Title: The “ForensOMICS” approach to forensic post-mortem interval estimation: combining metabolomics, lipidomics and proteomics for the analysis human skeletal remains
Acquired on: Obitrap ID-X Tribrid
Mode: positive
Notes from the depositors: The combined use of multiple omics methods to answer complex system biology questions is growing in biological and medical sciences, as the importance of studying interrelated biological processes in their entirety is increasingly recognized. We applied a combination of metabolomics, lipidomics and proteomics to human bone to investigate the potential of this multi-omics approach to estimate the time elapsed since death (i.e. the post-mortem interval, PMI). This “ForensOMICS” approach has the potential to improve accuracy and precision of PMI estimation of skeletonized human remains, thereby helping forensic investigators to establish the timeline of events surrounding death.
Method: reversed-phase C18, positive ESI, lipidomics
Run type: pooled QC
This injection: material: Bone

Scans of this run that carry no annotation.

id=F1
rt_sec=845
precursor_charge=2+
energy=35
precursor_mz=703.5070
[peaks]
1) 131.0701 <6>
2) 133.0857 <100>
3) 134.0890 <6>
4) 173.4628 <56>
5) 177.1118 <50>
6) 199.1251 <10>
7) 221.1381 <19>
8) 265.1641 <6>
9) 293.1720 <5>
10) 309.1917 <8>
11) 341.3418 <13>
12) 385.3677 <12>
13) 397.2425 <7>
14) 516.4740 <5>
15) 611.5524 <6>
16) 872.5362 <9>
17) 961.6052 <6>
18) 1005.6188 <8>
19) 1033.4738 <6>
20) 1078.9337 <5>
21) 1125.8149 <6>
22) 1212.8864 <9>
END

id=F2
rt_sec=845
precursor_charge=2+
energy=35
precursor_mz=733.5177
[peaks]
1) 133.0857 <100>
2) 173.4611 <84>
3) 175.0960 <6>
4) 177.1119 <31>
5) 199.1253 <8>
6) 211.1519 <8>
7) 221.1383 <15>
8) 227.1779 <6>
9) 229.6510 <10>
10) 265.1640 <8>
11) 271.6693 <6>
12) 283.1739 <7>
13) 304.0613 <7>
14) 313.3096 <17>
15) 327.2005 <8>
16) 357.3361 <7>
17) 541.2838 <7>
18) 725.0059 <8>
19) 873.5461 <9>
20) 977.8755 <7>
21) 1052.7679 <9>
22) 1167.8453 <7>
END

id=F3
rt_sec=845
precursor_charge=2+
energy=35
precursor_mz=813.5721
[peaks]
1) 147.3566 <32>
2) 147.3669 <16>
3) 147.3772 <15>
4) 173.4611 <79>
5) 175.0960 <16>
6) 177.1118 <100>
7) 199.1245 <32>
8) 221.1382 <29>
9) 265.1647 <16>
10) 341.3414 <18>
11) 385.3676 <17>
12) 397.2438 <14>
13) 805.0565 <17>
14) 813.5707 <53>
15) 1004.6226 <22>
16) 1048.6439 <16>
17) 1075.6505 <15>
18) 1213.8767 <15>
19) 1224.7489 <14>
20) 1300.9198 <16>
21) 1301.9373 <17>
22) 1388.9808 <21>
END

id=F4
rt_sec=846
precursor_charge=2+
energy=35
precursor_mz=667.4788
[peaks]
1) 133.0857 <100>
2) 134.0891 <7>
3) 173.4556 <24>
4) 173.4654 <22>
5) 175.0963 <9>
6) 177.1119 <49>
7) 199.1254 <10>
8) 221.1382 <19>
9) 243.1514 <8>
10) 265.1646 <6>
11) 309.1894 <13>
12) 313.3097 <14>
13) 357.3356 <14>
14) 659.4681 <12>
15) 767.4641 <7>
16) 872.5361 <7>
17) 960.5958 <8>
18) 1008.7297 <10>
19) 1052.7668 <9>
20) 1097.7823 <8>
21) 1140.8263 <7>
22) 1249.0887 <7>
END

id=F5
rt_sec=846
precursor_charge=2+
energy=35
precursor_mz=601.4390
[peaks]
1) 117.0908 <20>
2) 131.0699 <9>
3) 133.0857 <100>
4) 134.0891 <7>
5) 173.4549 <26>
6) 173.4645 <38>
7) 177.1119 <55>
8) 199.1249 <20>
9) 221.1384 <28>
10) 243.1511 <8>
11) 265.1639 <8>
12) 309.1909 <7>
13) 313.3097 <14>
14) 353.2173 <7>
15) 357.3368 <9>
16) 397.2433 <7>
17) 441.2704 <7>
18) 480.8010 <7>
19) 679.4114 <7>
20) 696.4337 <7>
21) 784.4905 <8>
22) 1008.7404 <10>
END

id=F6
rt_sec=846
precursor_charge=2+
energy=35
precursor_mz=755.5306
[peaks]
1) 131.0701 <7>
2) 133.0857 <100>
3) 134.0891 <9>
4) 173.4548 <13>
5) 173.4644 <23>
6) 175.0965 <8>
7) 177.1119 <40>
8) 199.1250 <15>
9) 221.1382 <17>
10) 309.1912 <7>
11) 313.3096 <12>
12) 353.2194 <5>
13) 357.3363 <11>
14) 747.5176 <9>
15) 755.5303 <12>
16) 916.5667 <6>
17) 1004.6179 <5>
18) 1093.6741 <6>
19) 1140.8096 <8>
20) 1141.8224 <8>
21) 1184.8417 <7>
22) 1316.9248 <5>
END

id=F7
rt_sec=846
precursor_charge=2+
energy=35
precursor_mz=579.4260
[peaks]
1) 117.0907 <16>
2) 131.0702 <8>
3) 133.0856 <100>
4) 134.0892 <9>
5) 173.4592 <78>
6) 177.1118 <57>
7) 221.1383 <33>
8) 221.6401 <7>
9) 243.1510 <16>
10) 313.3113 <8>
11) 353.2177 <11>
12) 357.3367 <10>
13) 450.2749 <9>
14) 535.7415 <6>
15) 635.3858 <7>
16) 679.4107 <19>
17) 723.4375 <8>
18) 784.4898 <11>
19) 788.6158 <7>
20) 920.6893 <8>
21) 964.7105 <7>
22) 1031.3715 <7>
END

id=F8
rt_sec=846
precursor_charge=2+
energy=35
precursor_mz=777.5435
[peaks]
1) 133.0857 <100>
2) 147.3519 <6>
3) 147.3620 <6>
4) 173.4615 <22>
5) 175.0957 <7>
6) 177.1119 <56>
7) 199.1252 <10>
8) 221.1381 <33>
9) 251.6649 <8>
10) 265.1641 <8>
11) 283.1754 <7>
12) 309.1906 <9>
13) 313.3102 <17>
14) 353.2176 <10>
15) 357.3368 <11>
16) 769.5307 <11>
17) 1184.8390 <6>
18) 1228.8690 <6>
19) 1229.8716 <11>
20) 1273.9003 <9>
21) 1316.9210 <7>
22) 1361.9486 <6>
END

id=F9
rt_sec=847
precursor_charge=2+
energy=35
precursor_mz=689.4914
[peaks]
1) 133.0857 <95>
2) 148.4015 <8>
3) 148.4090 <8>
4) 173.4612 <100>
5) 175.0960 <12>
6) 177.1119 <58>
7) 199.1256 <10>
8) 221.1378 <27>
9) 251.6642 <20>
10) 283.2103 <10>
11) 313.3100 <19>
12) 357.3363 <15>
13) 541.0942 <8>
14) 740.4760 <9>
15) 784.4879 <11>
16) 811.4874 <9>
17) 821.1501 <8>
18) 1031.6150 <10>
19) 1053.7607 <11>
20) 1180.0677 <9>
21) 1185.8469 <11>
22) 1241.7203 <9>
END

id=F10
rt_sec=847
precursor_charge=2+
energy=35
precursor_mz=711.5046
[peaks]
1) 124.0804 <10>
2) 133.0856 <100>
3) 173.4553 <41>
4) 173.4651 <46>
5) 177.1118 <56>
6) 199.1247 <10>
7) 221.1376 <20>
8) 243.7621 <9>
9) 257.8863 <10>
10) 265.1637 <10>
11) 281.8126 <9>
12) 294.8307 <9>
13) 313.3103 <21>
14) 357.3369 <15>
15) 364.2935 <11>
16) 368.1597 <9>
17) 385.7616 <10>
18) 626.9254 <12>
19) 711.5092 <13>
20) 916.5722 <14>
21) 986.0010 <11>
22) 1105.8684 <11>
END

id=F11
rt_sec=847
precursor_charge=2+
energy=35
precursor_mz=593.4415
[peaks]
1) 117.0906 <24>
2) 133.0856 <76>
3) 133.8866 <12>
4) 134.0889 <21>
5) 159.2492 <13>
6) 173.4566 <100>
7) 173.4660 <44>
8) 177.1118 <39>
9) 189.6323 <16>
10) 199.1246 <15>
11) 221.1380 <22>
12) 246.7088 <17>
13) 247.8047 <17>
14) 268.6961 <15>
15) 296.1032 <15>
16) 341.3414 <24>
17) 355.7348 <16>
18) 413.4818 <16>
19) 470.6255 <17>
20) 585.4213 <16>
21) 640.8592 <18>
22) 813.3493 <18>
END

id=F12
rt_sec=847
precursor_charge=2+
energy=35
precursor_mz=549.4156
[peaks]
1) 117.0907 <17>
2) 133.0857 <100>
3) 173.4574 <61>
4) 173.4664 <16>
5) 177.1118 <60>
6) 195.1222 <9>
7) 199.1248 <24>
8) 221.1379 <38>
9) 265.1654 <9>
10) 341.3421 <10>
11) 406.2498 <10>
12) 406.7509 <14>
13) 421.5182 <9>
14) 442.3954 <9>
15) 540.9034 <9>
16) 547.3315 <13>
17) 591.0041 <10>
18) 596.8326 <10>
19) 696.4442 <9>
20) 723.4365 <15>
21) 740.4681 <11>
22) 949.7189 <9>
END

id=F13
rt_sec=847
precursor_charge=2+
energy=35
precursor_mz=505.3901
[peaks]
1) 102.0674 <8>
2) 124.0804 <8>
3) 133.0857 <100>
4) 147.3554 <14>
5) 147.3650 <9>
6) 147.3754 <8>
7) 173.4626 <33>
8) 177.1118 <43>
9) 199.1248 <16>
10) 221.1382 <24>
11) 243.1502 <9>
12) 283.1749 <7>
13) 341.3417 <7>
14) 362.2228 <35>
15) 362.7238 <13>
16) 496.8734 <7>
17) 503.3063 <8>
18) 547.3317 <15>
19) 591.3591 <13>
20) 608.3838 <12>
21) 652.4147 <8>
22) 679.4131 <7>
END

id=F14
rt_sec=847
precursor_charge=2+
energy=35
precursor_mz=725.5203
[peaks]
1) 131.0702 <8>
2) 133.0857 <100>
3) 173.4562 <31>
4) 173.4657 <19>
5) 177.1119 <54>
6) 199.1250 <8>
7) 221.1382 <25>
8) 229.6518 <8>
9) 265.1640 <11>
10) 283.1750 <9>
11) 309.1905 <9>
12) 341.3410 <15>
13) 353.2175 <8>
14) 385.3685 <11>
15) 397.2448 <6>
16) 717.5092 <7>
17) 725.5206 <17>
18) 872.5380 <8>
19) 1004.6207 <7>
20) 1036.7729 <7>
21) 1080.7953 <7>
22) 1168.8462 <7>
END

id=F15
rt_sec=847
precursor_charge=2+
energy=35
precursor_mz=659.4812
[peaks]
1) 117.0907 <16>
2) 131.0699 <7>
3) 133.0857 <100>
4) 173.4541 <10>
5) 173.4632 <42>
6) 177.1119 <55>
7) 199.1250 <19>
8) 221.1380 <30>
9) 265.1646 <12>
10) 309.1903 <10>
11) 341.3416 <14>
12) 353.2178 <9>
13) 385.3675 <12>
14) 524.8266 <8>
15) 650.9670 <7>
16) 651.4688 <10>
17) 723.4422 <8>
18) 828.5137 <9>
19) 872.5416 <8>
20) 1036.7739 <7>
21) 1081.7986 <9>
22) 1125.8209 <9>
END

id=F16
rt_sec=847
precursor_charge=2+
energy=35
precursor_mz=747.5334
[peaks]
1) 131.0702 <10>
2) 133.0857 <100>
3) 173.4602 <54>
4) 177.1119 <69>
5) 199.1251 <13>
6) 221.1383 <20>
7) 265.1642 <8>
8) 309.1909 <12>
9) 341.3415 <18>
10) 342.3436 <8>
11) 353.2176 <9>
12) 385.3693 <11>
13) 397.2427 <7>
14) 739.5205 <22>
15) 747.5428 <16>
16) 916.5674 <7>
17) 960.5906 <9>
18) 1004.6257 <10>
19) 1125.8296 <9>
20) 1169.8512 <11>
21) 1300.9272 <9>
22) 1344.9382 <8>
END

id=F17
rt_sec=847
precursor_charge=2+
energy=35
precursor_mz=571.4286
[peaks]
1) 117.0908 <13>
2) 133.0857 <100>
3) 134.0887 <11>
4) 155.0992 <8>
5) 173.4555 <27>
6) 173.4651 <27>
7) 175.0966 <10>
8) 177.1119 <63>
9) 199.1252 <22>
10) 221.1384 <25>
11) 243.1508 <10>
12) 283.1749 <8>
13) 385.3690 <12>
14) 428.2617 <14>
15) 547.3332 <9>
16) 554.4346 <13>
17) 591.3582 <12>
18) 652.4116 <9>
19) 696.4373 <15>
20) 723.4399 <10>
21) 740.4636 <10>
22) 904.6923 <9>
END

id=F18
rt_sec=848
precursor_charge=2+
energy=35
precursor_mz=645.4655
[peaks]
1) 117.0907 <17>
2) 131.0702 <8>
3) 133.0856 <100>
4) 134.0892 <9>
5) 147.3499 <9>
6) 147.3591 <18>
7) 155.0985 <9>
8) 173.4601 <39>
9) 177.1119 <61>
10) 221.1381 <26>
11) 221.6394 <8>
12) 283.1746 <10>
13) 313.3097 <15>
14) 357.3365 <16>
15) 637.4558 <11>
16) 784.4868 <11>
17) 828.5204 <11>
18) 964.7190 <8>
19) 1008.7440 <10>
20) 1052.7614 <8>
21) 1053.7751 <8>
22) 1096.7821 <9>
END

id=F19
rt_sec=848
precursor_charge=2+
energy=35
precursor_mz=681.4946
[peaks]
1) 124.0803 <7>
2) 133.0856 <100>
3) 134.0892 <11>
4) 173.4579 <58>
5) 175.0961 <12>
6) 177.1118 <46>
7) 199.1252 <15>
8) 207.6388 <9>
9) 221.1380 <38>
10) 309.1903 <10>
11) 341.3407 <12>
12) 355.7931 <7>
13) 385.3678 <12>
14) 495.2634 <7>
15) 496.2705 <11>
16) 664.4543 <7>
17) 681.4907 <9>
18) 739.7106 <7>
19) 872.5409 <9>
20) 960.5844 <7>
21) 1080.7860 <8>
22) 1195.1211 <8>
END

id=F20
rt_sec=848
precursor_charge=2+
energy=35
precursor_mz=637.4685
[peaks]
1) 117.0909 <11>
2) 131.0701 <13>
3) 133.0857 <100>
4) 173.4572 <61>
5) 173.4668 <15>
6) 175.0964 <7>
7) 177.1119 <55>
8) 212.8576 <6>
9) 221.1379 <26>
10) 265.1631 <8>
11) 341.3411 <9>
12) 353.2181 <8>
13) 385.3674 <8>
14) 628.9557 <11>
15) 679.4081 <7>
16) 767.4650 <8>
17) 784.4866 <8>
18) 828.5090 <8>
19) 872.5382 <8>
20) 979.1041 <7>
21) 992.7427 <7>
22) 1107.7936 <7>
END

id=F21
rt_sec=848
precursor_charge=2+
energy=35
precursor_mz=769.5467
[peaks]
1) 133.0857 <100>
2) 161.1172 <8>
3) 173.4547 <17>
4) 173.4642 <29>
5) 177.1119 <62>
6) 199.1253 <15>
7) 221.1380 <29>
8) 243.1508 <9>
9) 309.1901 <11>
10) 341.3415 <16>
11) 353.2180 <7>
12) 385.3676 <12>
13) 397.2434 <7>
14) 761.5348 <10>
15) 769.5458 <14>
16) 960.5936 <9>
17) 987.5909 <7>
18) 1004.6227 <9>
19) 1092.6700 <8>
20) 1213.8849 <8>
21) 1300.9269 <8>
22) 1345.9551 <11>
END

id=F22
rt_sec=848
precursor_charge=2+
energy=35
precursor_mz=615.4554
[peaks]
1) 117.0907 <16>
2) 133.0856 <100>
3) 134.0891 <6>
4) 173.4569 <44>
5) 173.4666 <15>
6) 177.1120 <48>
7) 199.1247 <8>
8) 221.1377 <22>
9) 243.1509 <7>
10) 265.1641 <9>
11) 283.1740 <7>
12) 341.3419 <9>
13) 385.3692 <11>
14) 397.2423 <8>
15) 416.2587 <7>
16) 723.4344 <7>
17) 740.4606 <7>
18) 767.4595 <8>
19) 784.4852 <9>
20) 905.6924 <6>
21) 993.7413 <10>
22) 1037.7648 <7>
END

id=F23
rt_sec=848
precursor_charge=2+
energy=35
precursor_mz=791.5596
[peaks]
1) 133.0856 <100>
2) 147.3506 <7>
3) 147.3610 <14>
4) 173.4602 <32>
5) 175.0962 <7>
6) 177.1118 <48>
7) 199.1252 <11>
8) 221.1383 <19>
9) 265.1636 <7>
10) 309.1909 <7>
11) 341.3418 <16>
12) 353.2166 <9>
13) 385.3694 <10>
14) 397.2433 <8>
15) 783.5453 <9>
16) 791.5624 <18>
17) 1005.6187 <7>
18) 1048.6554 <7>
19) 1168.8436 <8>
20) 1213.8582 <8>
21) 1301.9226 <7>
22) 1389.9700 <10>
END

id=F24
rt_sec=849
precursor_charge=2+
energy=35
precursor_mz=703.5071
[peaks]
1) 133.0857 <96>
2) 173.4583 <100>
3) 177.1121 <64>
4) 181.2918 <9>
5) 188.2987 <11>
6) 212.5933 <9>
7) 221.1381 <31>
8) 252.4379 <9>
9) 309.1907 <19>
10) 334.7663 <10>
11) 341.3423 <15>
12) 353.2166 <19>
13) 574.3494 <10>
14) 612.1948 <10>
15) 655.1433 <13>
16) 694.9948 <10>
17) 695.4943 <15>
18) 696.8006 <10>
19) 810.5926 <11>
20) 948.7159 <13>
21) 960.6011 <13>
22) 1036.7708 <13>
END

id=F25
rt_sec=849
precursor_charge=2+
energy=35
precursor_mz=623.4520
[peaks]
1) 117.0908 <15>
2) 133.0857 <100>
3) 134.0893 <14>
4) 147.3401 <12>
5) 147.3497 <15>
6) 147.3591 <24>
7) 147.3701 <9>
8) 147.3791 <11>
9) 173.4567 <39>
10) 173.4661 <16>
11) 175.0961 <8>
12) 177.1118 <54>
13) 199.1256 <13>
14) 221.1383 <31>
15) 243.1514 <11>
16) 265.1641 <8>
17) 313.3109 <9>
18) 353.2192 <9>
19) 784.4907 <11>
20) 790.8923 <9>
21) 828.5133 <13>
22) 964.7136 <13>
END

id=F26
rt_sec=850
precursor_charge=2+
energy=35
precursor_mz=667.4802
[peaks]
1) 131.0702 <8>
2) 133.0857 <100>
3) 173.4577 <53>
4) 175.0964 <7>
5) 177.1119 <47>
6) 199.1248 <16>
7) 221.1382 <17>
8) 221.6393 <8>
9) 243.1501 <12>
10) 251.6650 <11>
11) 309.1901 <8>
12) 313.3100 <10>
13) 353.2177 <11>
14) 357.3356 <13>
15) 659.4658 <10>
16) 667.4812 <10>
17) 848.8268 <8>
18) 872.5394 <8>
19) 916.5641 <8>
20) 1052.7667 <9>
21) 1141.8212 <9>
22) 1297.2961 <8>
END

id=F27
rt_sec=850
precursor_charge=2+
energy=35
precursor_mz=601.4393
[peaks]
1) 117.0908 <15>
2) 133.0857 <100>
3) 134.0891 <9>
4) 173.4552 <46>
5) 173.4648 <50>
6) 177.1119 <49>
7) 199.1250 <19>
8) 221.1382 <21>
9) 265.1643 <10>
10) 313.3101 <11>
11) 353.2166 <10>
12) 357.3374 <8>
13) 584.4484 <9>
14) 696.4387 <9>
15) 723.4413 <11>
16) 740.4660 <8>
17) 784.4828 <8>
18) 785.4917 <8>
19) 965.7168 <9>
20) 1104.6234 <10>
21) 1188.1886 <9>
22) 1199.8112 <8>
END

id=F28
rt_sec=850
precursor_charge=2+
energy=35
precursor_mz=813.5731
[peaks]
1) 147.3502 <16>
2) 147.3600 <39>
3) 173.4586 <72>
4) 177.1119 <100>
5) 199.1251 <33>
6) 221.1379 <55>
7) 229.6509 <20>
8) 243.1515 <18>
9) 283.1760 <22>
10) 333.7800 <18>
11) 341.3413 <52>
12) 385.3682 <40>
13) 805.5576 <26>
14) 813.5720 <63>
15) 960.5863 <18>
16) 1031.6139 <17>
17) 1048.6528 <21>
18) 1092.6661 <23>
19) 1212.8687 <25>
20) 1257.9037 <16>
21) 1344.9451 <28>
22) 1345.9496 <17>
END

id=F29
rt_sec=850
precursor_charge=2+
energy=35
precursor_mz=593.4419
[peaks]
1) 117.0907 <11>
2) 124.0803 <8>
3) 131.0703 <8>
4) 133.0857 <100>
5) 173.4576 <72>
6) 173.4664 <19>
7) 177.1118 <47>
8) 199.1251 <17>
9) 207.6386 <9>
10) 221.1381 <27>
11) 223.0121 <8>
12) 353.2150 <11>
13) 360.9925 <8>
14) 402.9094 <8>
15) 405.7524 <8>
16) 450.2750 <11>
17) 584.9242 <10>
18) 723.4360 <8>
19) 732.2029 <10>
20) 784.4883 <9>
21) 948.7163 <9>
22) 985.2457 <9>
END

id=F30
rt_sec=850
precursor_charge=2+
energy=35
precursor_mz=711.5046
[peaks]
1) 133.0857 <100>
2) 161.1169 <6>
3) 173.4562 <42>
4) 173.4657 <25>
5) 175.0958 <6>
6) 177.1119 <47>
7) 199.1253 <11>
8) 203.1383 <6>
9) 221.1379 <27>
10) 229.6512 <7>
11) 265.1642 <9>
12) 309.1903 <11>
13) 313.3096 <12>
14) 397.2459 <6>
15) 427.3563 <6>
16) 703.4885 <12>
17) 711.5060 <14>
18) 872.5331 <11>
19) 1035.7189 <6>
20) 1053.7678 <9>
21) 1141.8240 <9>
22) 1229.8763 <10>
END

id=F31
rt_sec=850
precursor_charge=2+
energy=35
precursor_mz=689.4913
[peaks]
1) 131.0702 <7>
2) 133.0857 <100>
3) 147.3574 <16>
4) 147.3669 <8>
5) 147.3767 <7>
6) 155.0993 <7>
7) 173.4619 <34>
8) 175.0962 <8>
9) 177.1120 <51>
10) 178.1155 <6>
11) 199.1249 <14>
12) 221.1382 <26>
13) 265.1644 <7>
14) 309.1898 <6>
15) 313.3088 <10>
16) 353.2168 <9>
17) 357.3355 <7>
18) 681.4806 <6>
19) 784.4908 <7>
20) 872.5407 <6>
21) 916.5732 <6>
22) 1140.8094 <9>
END

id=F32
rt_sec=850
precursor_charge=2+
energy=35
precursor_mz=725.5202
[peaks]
1) 131.0700 <10>
2) 133.0857 <100>
3) 173.4547 <23>
4) 173.4642 <40>
5) 175.0959 <9>
6) 177.1118 <50>
7) 199.1250 <14>
8) 221.1381 <26>
9) 265.1637 <9>
10) 283.1740 <8>
11) 309.1905 <9>
12) 341.3421 <15>
13) 353.2169 <13>
14) 385.3695 <12>
15) 717.5081 <9>
16) 725.5214 <20>
17) 916.5668 <11>
18) 960.5987 <12>
19) 987.5933 <7>
20) 1048.6580 <7>
21) 1168.8473 <11>
22) 1213.8846 <7>
END

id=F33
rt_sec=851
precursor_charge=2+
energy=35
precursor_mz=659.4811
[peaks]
1) 117.0908 <14>
2) 131.0702 <9>
3) 133.0857 <100>
4) 134.0892 <8>
5) 155.0988 <7>
6) 173.4589 <54>
7) 177.1119 <41>
8) 199.1253 <10>
9) 221.1382 <20>
10) 229.6511 <8>
11) 251.6644 <7>
12) 265.1644 <6>
13) 309.1903 <10>
14) 341.3417 <12>
15) 353.2171 <13>
16) 385.3678 <11>
17) 784.4873 <7>
18) 828.5173 <8>
19) 872.5423 <6>
20) 916.5646 <9>
21) 1080.7970 <9>
22) 1125.8260 <8>
END

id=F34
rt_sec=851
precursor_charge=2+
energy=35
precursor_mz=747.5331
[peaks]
1) 131.0699 <8>
2) 133.0857 <100>
3) 134.0893 <7>
4) 173.4580 <42>
5) 177.1121 <47>
6) 199.1251 <17>
7) 207.6384 <8>
8) 221.1385 <21>
9) 309.1904 <8>
10) 341.3423 <15>
11) 353.2174 <7>
12) 385.3672 <9>
13) 739.5233 <7>
14) 740.0190 <6>
15) 747.5363 <9>
16) 828.5167 <6>
17) 960.5887 <7>
18) 987.5856 <9>
19) 1125.8114 <8>
20) 1168.8451 <6>
21) 1212.8804 <6>
22) 1257.9031 <8>
END

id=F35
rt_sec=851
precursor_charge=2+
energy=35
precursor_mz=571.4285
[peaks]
1) 117.0907 <11>
2) 133.0856 <100>
3) 173.4564 <35>
4) 173.4659 <16>
5) 177.1119 <65>
6) 178.1154 <8>
7) 199.1249 <14>
8) 221.1382 <26>
9) 221.6404 <9>
10) 265.1649 <11>
11) 341.3418 <11>
12) 385.3686 <10>
13) 428.2623 <10>
14) 554.4334 <12>
15) 608.3848 <9>
16) 635.3849 <15>
17) 723.4377 <9>
18) 740.4664 <8>
19) 860.6615 <10>
20) 904.6964 <13>
21) 905.6936 <9>
22) 948.7191 <12>
END

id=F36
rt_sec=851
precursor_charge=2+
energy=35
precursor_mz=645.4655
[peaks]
1) 117.0908 <11>
2) 131.0702 <9>
3) 133.0857 <100>
4) 134.0890 <9>
5) 173.4569 <42>
6) 173.4662 <12>
7) 175.0961 <8>
8) 177.1120 <44>
9) 199.1252 <12>
10) 221.1383 <29>
11) 243.1507 <9>
12) 265.1644 <8>
13) 283.1746 <8>
14) 309.1904 <9>
15) 313.3092 <8>
16) 353.2171 <7>
17) 357.3372 <9>
18) 636.9526 <8>
19) 637.4557 <8>
20) 784.4880 <9>
21) 785.4969 <7>
22) 872.5388 <10>
END

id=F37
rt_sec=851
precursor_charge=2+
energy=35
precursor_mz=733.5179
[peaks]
1) 131.0700 <8>
2) 133.0857 <100>
3) 147.3511 <9>
4) 147.3619 <13>
5) 173.4623 <30>
6) 177.1119 <44>
7) 199.1253 <12>
8) 221.1380 <26>
9) 265.1645 <8>
10) 283.1752 <7>
11) 309.1903 <10>
12) 313.3097 <15>
13) 353.2173 <7>
14) 357.3371 <12>
15) 725.0062 <12>
16) 1004.6168 <8>
17) 1052.7583 <8>
18) 1096.7919 <10>
19) 1136.6947 <6>
20) 1140.8257 <8>
21) 1184.8357 <9>
22) 1229.8723 <7>
END

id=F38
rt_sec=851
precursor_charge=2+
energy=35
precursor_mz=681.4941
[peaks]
1) 124.3606 <8>
2) 133.0857 <100>
3) 149.2192 <8>
4) 150.6340 <9>
5) 155.6011 <11>
6) 173.4552 <60>
7) 173.4649 <65>
8) 177.1119 <40>
9) 183.1866 <9>
10) 199.1251 <20>
11) 219.7369 <10>
12) 221.1384 <20>
13) 285.9819 <9>
14) 311.8227 <11>
15) 341.3419 <13>
16) 512.2552 <11>
17) 514.6178 <10>
18) 522.7557 <11>
19) 583.0334 <11>
20) 657.1840 <13>
21) 1310.9874 <13>
END

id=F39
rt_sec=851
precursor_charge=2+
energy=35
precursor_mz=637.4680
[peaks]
1) 117.0908 <14>
2) 126.2837 <6>
3) 133.0857 <100>
4) 173.4592 <85>
5) 177.1120 <39>
6) 199.1247 <10>
7) 204.0223 <8>
8) 208.0863 <7>
9) 221.1376 <16>
10) 248.6275 <7>
11) 293.2178 <7>
12) 297.3161 <8>
13) 309.1886 <8>
14) 312.9104 <7>
15) 397.2411 <8>
16) 448.5398 <8>
17) 629.4542 <12>
18) 629.6802 <9>
19) 655.1227 <9>
20) 734.8236 <7>
21) 802.1430 <10>
22) 984.0024 <9>
END

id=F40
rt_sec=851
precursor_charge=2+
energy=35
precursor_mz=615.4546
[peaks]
1) 117.0908 <15>
2) 133.0858 <100>
3) 134.0891 <7>
4) 173.4567 <67>
5) 173.4663 <27>
6) 177.1121 <42>
7) 199.1249 <16>
8) 200.4365 <7>
9) 217.2888 <7>
10) 221.1383 <25>
11) 265.1646 <9>
12) 330.6719 <6>
13) 341.3425 <13>
14) 366.9834 <9>
15) 368.8786 <7>
16) 395.7697 <8>
17) 598.4640 <11>
18) 607.4429 <11>
19) 723.4371 <12>
20) 740.4749 <9>
21) 828.5143 <8>
22) 943.8504 <9>
END

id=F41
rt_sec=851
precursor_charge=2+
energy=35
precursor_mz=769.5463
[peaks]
1) 133.0857 <100>
2) 161.1172 <6>
3) 173.4575 <68>
4) 173.4669 <14>
5) 175.0965 <6>
6) 177.1119 <40>
7) 192.9922 <6>
8) 221.1383 <17>
9) 265.1651 <7>
10) 341.3414 <17>
11) 353.2182 <9>
12) 750.3328 <7>
13) 766.4742 <7>
14) 769.5439 <11>
15) 814.7866 <8>
16) 891.2115 <6>
17) 916.5662 <7>
18) 993.0474 <6>
19) 1048.6460 <9>
20) 1168.8423 <7>
21) 1256.9006 <7>
22) 1390.0162 <7>
END

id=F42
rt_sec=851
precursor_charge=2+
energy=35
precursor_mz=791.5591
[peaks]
1) 133.0857 <100>
2) 147.3331 <10>
3) 147.3511 <17>
4) 147.3624 <24>
5) 147.3713 <9>
6) 173.4554 <28>
7) 173.4648 <27>
8) 175.0965 <10>
9) 177.1119 <42>
10) 221.1382 <21>
11) 251.6619 <9>
12) 385.3677 <11>
13) 397.2445 <9>
14) 426.5140 <9>
15) 456.2882 <8>
16) 577.4730 <9>
17) 620.1826 <11>
18) 650.5762 <8>
19) 791.5695 <15>
20) 833.1287 <9>
21) 1224.7557 <13>
22) 1309.7190 <9>
END

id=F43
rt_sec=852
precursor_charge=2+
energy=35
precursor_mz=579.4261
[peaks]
1) 117.0908 <12>
2) 131.0701 <7>
3) 133.0857 <100>
4) 173.4531 <8>
5) 173.4614 <44>
6) 177.1120 <54>
7) 199.1252 <14>
8) 221.1381 <29>
9) 243.1516 <10>
10) 265.1644 <12>
11) 309.1910 <13>
12) 313.3101 <13>
13) 353.2174 <9>
14) 450.2763 <9>
15) 591.3593 <8>
16) 635.3851 <7>
17) 679.4119 <7>
18) 696.4412 <7>
19) 723.4399 <8>
20) 740.4613 <10>
21) 876.6631 <9>
22) 920.6933 <7>
END

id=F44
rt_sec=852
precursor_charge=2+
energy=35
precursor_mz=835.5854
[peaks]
1) 161.1169 <11>
2) 173.4543 <31>
3) 173.4635 <100>
4) 177.1124 <60>
5) 194.6501 <11>
6) 199.1254 <17>
7) 221.1388 <22>
8) 229.6518 <17>
9) 256.4111 <11>
10) 309.1912 <16>
11) 317.3108 <12>
12) 341.3406 <19>
13) 381.4719 <12>
14) 391.1771 <11>
15) 413.0568 <12>
16) 439.4062 <11>
17) 464.1781 <12>
18) 958.0620 <12>
19) 993.6363 <11>
20) 1194.5573 <12>
21) 1257.9099 <15>
22) 1346.9584 <15>
END

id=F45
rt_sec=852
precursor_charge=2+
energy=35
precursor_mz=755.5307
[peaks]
1) 133.0857 <100>
2) 173.4544 <23>
3) 173.4637 <62>
4) 177.1120 <54>
5) 199.1252 <14>
6) 221.1384 <29>
7) 234.0304 <8>
8) 243.1517 <7>
9) 265.1641 <9>
10) 266.8078 <6>
11) 290.5164 <7>
12) 309.1913 <8>
13) 313.3098 <17>
14) 353.2168 <7>
15) 357.3364 <11>
16) 390.7129 <7>
17) 747.0095 <8>
18) 747.5170 <14>
19) 755.5292 <20>
20) 1052.7673 <8>
21) 1136.7018 <8>
22) 1184.8444 <12>
END

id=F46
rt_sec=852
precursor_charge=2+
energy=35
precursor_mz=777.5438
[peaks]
1) 133.0857 <100>
2) 134.0892 <8>
3) 147.3544 <11>
4) 173.4560 <13>
5) 173.4654 <10>
6) 175.0960 <11>
7) 177.1120 <59>
8) 199.1249 <10>
9) 221.1382 <28>
10) 229.6510 <8>
11) 243.1515 <8>
12) 251.6647 <8>
13) 283.1754 <9>
14) 309.1907 <10>
15) 313.3096 <11>
16) 357.3355 <11>
17) 769.5292 <17>
18) 1004.6191 <11>
19) 1184.8424 <8>
20) 1229.8724 <8>
21) 1317.9186 <10>
22) 1361.9553 <7>
END

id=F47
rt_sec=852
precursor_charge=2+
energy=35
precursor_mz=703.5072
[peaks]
1) 131.0701 <6>
2) 133.0857 <100>
3) 173.4627 <61>
4) 177.1120 <41>
5) 179.7839 <6>
6) 199.1252 <7>
7) 221.1383 <30>
8) 265.1645 <9>
9) 297.3941 <7>
10) 341.3423 <12>
11) 350.6601 <6>
12) 353.2162 <7>
13) 377.8072 <6>
14) 385.3696 <14>
15) 548.1157 <8>
16) 644.2006 <8>
17) 686.5109 <9>
18) 916.5678 <17>
19) 982.2180 <7>
20) 1019.7648 <7>
21) 1169.8632 <10>
22) 1224.7485 <9>
END

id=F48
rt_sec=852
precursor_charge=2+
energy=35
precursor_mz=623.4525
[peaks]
1) 117.0907 <19>
2) 131.0697 <8>
3) 133.0857 <100>
4) 173.4546 <36>
5) 173.4642 <70>
6) 177.1120 <54>
7) 199.1259 <16>
8) 221.1381 <35>
9) 243.1514 <9>
10) 265.1646 <11>
11) 290.8762 <9>
12) 309.1896 <9>
13) 313.3099 <14>
14) 325.2224 <8>
15) 357.3367 <9>
16) 397.2413 <9>
17) 501.6960 <9>
18) 535.1356 <8>
19) 614.9399 <11>
20) 615.4413 <10>
21) 811.4836 <10>
22) 828.5157 <10>
END

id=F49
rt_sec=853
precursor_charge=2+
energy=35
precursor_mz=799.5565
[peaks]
1) 133.0857 <100>
2) 147.3304 <10>
3) 147.3502 <10>
4) 147.3590 <21>
5) 147.3704 <9>
6) 173.4550 <23>
7) 173.4644 <31>
8) 177.1120 <43>
9) 221.1383 <21>
10) 313.3103 <21>
11) 353.2162 <8>
12) 357.3357 <12>
13) 397.2424 <10>
14) 699.7314 <8>
15) 741.9614 <8>
16) 768.6105 <8>
17) 791.0430 <9>
18) 799.5549 <21>
19) 916.5619 <10>
20) 1049.6525 <9>
21) 1180.7111 <9>
22) 1317.9344 <9>
END

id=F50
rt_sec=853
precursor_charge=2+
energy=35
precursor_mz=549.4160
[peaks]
1) 117.0907 <12>
2) 133.0857 <100>
3) 173.4536 <7>
4) 173.4624 <40>
5) 177.1119 <57>
6) 199.1248 <14>
7) 221.1380 <35>
8) 243.1517 <8>
9) 309.1898 <11>
10) 341.3410 <9>
11) 353.2167 <8>
12) 385.3680 <7>
13) 406.2488 <16>
14) 503.3054 <8>
15) 591.3586 <15>
16) 608.3821 <8>
17) 635.3840 <16>
18) 652.4099 <7>
19) 723.4373 <9>
20) 784.4863 <7>
21) 816.6375 <8>
22) 860.6651 <7>
END

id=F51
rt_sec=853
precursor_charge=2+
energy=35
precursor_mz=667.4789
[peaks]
1) 131.0703 <7>
2) 133.0857 <100>
3) 173.4567 <41>
4) 173.4661 <15>
5) 177.1120 <64>
6) 199.1253 <12>
7) 220.2936 <6>
8) 221.1381 <38>
9) 243.1512 <10>
10) 251.6643 <11>
11) 309.1904 <7>
12) 313.3100 <15>
13) 357.3367 <12>
14) 423.5973 <6>
15) 546.8369 <10>
16) 784.4877 <7>
17) 828.5164 <8>
18) 917.5710 <7>
19) 964.7164 <11>
20) 1008.7419 <11>
21) 1096.7941 <10>
22) 1185.8505 <7>
END

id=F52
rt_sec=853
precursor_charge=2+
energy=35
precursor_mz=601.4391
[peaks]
1) 117.0907 <16>
2) 131.0703 <8>
3) 133.0857 <100>
4) 173.4560 <46>
5) 173.4654 <32>
6) 175.0957 <7>
7) 177.1119 <57>
8) 199.1248 <10>
9) 221.1380 <36>
10) 251.6640 <8>
11) 265.1639 <13>
12) 283.1759 <7>
13) 313.3105 <12>
14) 353.2185 <8>
15) 357.3378 <7>
16) 397.2456 <7>
17) 415.2532 <10>
18) 416.2569 <11>
19) 472.2880 <9>
20) 723.4377 <8>
21) 1008.7355 <10>
22) 1052.7573 <8>
END

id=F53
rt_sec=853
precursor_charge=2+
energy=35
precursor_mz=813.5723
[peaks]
1) 173.4573 <92>
2) 173.4665 <23>
3) 177.1119 <100>
4) 199.1252 <31>
5) 221.1384 <52>
6) 265.1645 <15>
7) 341.3417 <43>
8) 353.2179 <18>
9) 397.2438 <15>
10) 401.8643 <17>
11) 420.2805 <15>
12) 794.9129 <16>
13) 805.0558 <14>
14) 805.5554 <17>
15) 813.5714 <49>
16) 839.8538 <13>
17) 1004.6218 <14>
18) 1093.6821 <20>
19) 1168.8456 <19>
20) 1213.8745 <16>
21) 1301.9189 <20>
22) 1389.9779 <17>
END

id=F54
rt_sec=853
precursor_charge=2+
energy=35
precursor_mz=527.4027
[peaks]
1) 117.0909 <7>
2) 131.0700 <8>
3) 133.0857 <100>
4) 134.0891 <9>
5) 147.3600 <18>
6) 173.4613 <34>
7) 177.1119 <47>
8) 199.1250 <23>
9) 221.1382 <30>
10) 243.1511 <11>
11) 265.1638 <8>
12) 309.1904 <7>
13) 327.2011 <18>
14) 328.2048 <10>
15) 353.2171 <9>
16) 384.2359 <19>
17) 384.7378 <13>
18) 503.3069 <10>
19) 510.4083 <16>
20) 547.3325 <9>
21) 591.3588 <10>
22) 635.3849 <8>
END

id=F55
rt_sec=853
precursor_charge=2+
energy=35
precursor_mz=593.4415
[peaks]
1) 117.0908 <10>
2) 119.1289 <8>
3) 123.7006 <9>
4) 133.0857 <66>
5) 145.9030 <9>
6) 165.8960 <9>
7) 169.2395 <8>
8) 173.4574 <100>
9) 173.4666 <17>
10) 177.1119 <34>
11) 180.7085 <10>
12) 206.2440 <9>
13) 221.1385 <20>
14) 240.6803 <10>
15) 257.9573 <11>
16) 271.5037 <10>
17) 344.1979 <10>
18) 727.5840 <10>
19) 875.1472 <11>
END

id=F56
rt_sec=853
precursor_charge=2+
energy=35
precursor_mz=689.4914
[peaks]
1) 131.0699 <13>
2) 133.0856 <93>
3) 133.1779 <9>
4) 134.0887 <12>
5) 136.8687 <7>
6) 173.4528 <15>
7) 173.4627 <100>
8) 177.1118 <39>
9) 197.9867 <10>
10) 203.1977 <12>
11) 203.9750 <9>
12) 219.7078 <10>
13) 221.1380 <31>
14) 234.1846 <9>
15) 267.5767 <10>
16) 289.4622 <10>
17) 309.1879 <12>
18) 313.3106 <11>
19) 681.4808 <16>
20) 758.7021 <11>
21) 965.7167 <14>
END

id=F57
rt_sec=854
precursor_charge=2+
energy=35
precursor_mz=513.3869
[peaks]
1) 131.0698 <9>
2) 133.0856 <100>
3) 134.0890 <8>
4) 173.4561 <25>
5) 173.4657 <19>
6) 177.1118 <48>
7) 199.1248 <11>
8) 221.1384 <29>
9) 283.1750 <6>
10) 309.1896 <8>
11) 313.3094 <8>
12) 327.2018 <13>
13) 328.2045 <20>
14) 384.2357 <17>
15) 384.7357 <8>
16) 408.0064 <7>
17) 496.3936 <12>
18) 547.3320 <12>
19) 591.3595 <19>
20) 608.3831 <7>
21) 652.4097 <8>
22) 788.6088 <7>
END

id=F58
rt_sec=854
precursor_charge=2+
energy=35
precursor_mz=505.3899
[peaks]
1) 117.0906 <10>
2) 131.0703 <8>
3) 133.0856 <100>
4) 155.0990 <8>
5) 173.4594 <60>
6) 175.0968 <8>
7) 177.1119 <49>
8) 199.1251 <19>
9) 221.1379 <28>
10) 243.1508 <9>
11) 309.1900 <7>
12) 340.2113 <7>
13) 352.2202 <7>
14) 362.2225 <36>
15) 408.2454 <7>
16) 459.2802 <8>
17) 503.3071 <21>
18) 547.3324 <17>
19) 591.3560 <18>
20) 615.3531 <8>
21) 635.3860 <11>
22) 652.4080 <9>
END

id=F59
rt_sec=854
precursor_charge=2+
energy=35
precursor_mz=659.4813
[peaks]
1) 117.0908 <14>
2) 131.0701 <8>
3) 133.0857 <100>
4) 134.0889 <12>
5) 173.4550 <33>
6) 173.4643 <47>
7) 175.0964 <8>
8) 177.1120 <40>
9) 199.1254 <12>
10) 221.1384 <25>
11) 243.1513 <10>
12) 265.1646 <14>
13) 297.3156 <8>
14) 309.1905 <16>
15) 341.3431 <15>
16) 353.2170 <9>
17) 385.3691 <8>
18) 767.4602 <8>
19) 784.4841 <10>
20) 916.5616 <10>
21) 1124.8113 <8>
22) 1169.8430 <10>
END

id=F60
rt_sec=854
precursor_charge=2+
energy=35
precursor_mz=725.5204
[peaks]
1) 133.0857 <100>
2) 173.4580 <98>
3) 173.4673 <19>
4) 177.1119 <47>
5) 199.1260 <10>
6) 221.1379 <34>
7) 221.6396 <14>
8) 243.2467 <8>
9) 265.1646 <14>
10) 309.1895 <9>
11) 341.3410 <15>
12) 353.2167 <15>
13) 375.3630 <10>
14) 385.3687 <13>
15) 441.5001 <10>
16) 521.2674 <9>
17) 616.8145 <9>
18) 664.1602 <10>
19) 717.5046 <12>
20) 840.5463 <8>
21) 1030.0549 <9>
22) 1069.5797 <10>
END
